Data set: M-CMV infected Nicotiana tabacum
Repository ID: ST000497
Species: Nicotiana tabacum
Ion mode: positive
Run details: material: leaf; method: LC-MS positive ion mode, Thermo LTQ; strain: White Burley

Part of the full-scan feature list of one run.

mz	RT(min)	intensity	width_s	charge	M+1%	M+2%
996.8	5.82	2.0e4	4	-	-	-
122.2	5.82	2.0e4	10	-	-	-
118.1	5.82	1.8e4	6	-	-	-
540.2	5.82	1.8e4	5	-	-	-
920.7	5.82	1.4e4	9	-	-	-
524.7	5.82	1.2e4	2	-	-	-
267.3	5.82	1.1e4	4	-	-	-
90.9	5.83	6.0e4	30	-	-	-
765.7	5.83	2.7e4	5	-	-	-
548.4	5.83	2.4e4	2	1	30	-
924.6	5.83	2.3e4	5	-	-	-
830.6	5.83	2.0e4	5	-	-	-
900.0	5.83	1.9e4	8	-	-	-
918.6	5.83	1.9e4	6	1	67	-
324.5	5.83	1.7e4	4	-	-	-
883.9	5.83	1.7e4	10	-	-	-
862.2	5.83	1.7e4	6	-	-	-
384.2	5.83	1.5e4	3	-	-	-
867.1	5.83	1.4e4	4	-	-	-
578.9	5.83	1.4e4	3	-	-	-
316.3	5.83	1.4e4	5	-	-	-
315.4	5.83	1.4e4	3	-	-	-
172.2	5.83	1.3e4	5	-	-	-
377.2	5.83	1.2e4	4	-	-	-
184.2	5.83	1.1e4	21	-	-	-
944.9	5.84	1.3e4	8	-	-	-
864.8	5.84	1.3e4	5	-	-	-
984.2	5.84	1.2e4	12	-	-	-
457.6	5.84	1.2e4	2	-	-	-
879.8	5.84	5.8e4	8	1	87	-
165.0	5.84	3.0e4	8	-	-	-
936.6	5.84	2.7e4	6	1	77	-
770.1	5.84	2.4e4	2	-	-	-
820.8	5.84	2.1e4	9	-	-	-
978.8	5.84	1.1e4	6	-	-	-
166.1	5.84	1.1e4	16	-	-	-
941.9	5.85	6.4e4	5	1	68	-
782.0	5.85	3.1e4	6	-	-	-
408.3	5.85	2.3e4	2	1	44	-
847.8	5.85	2.1e4	5	-	-	-
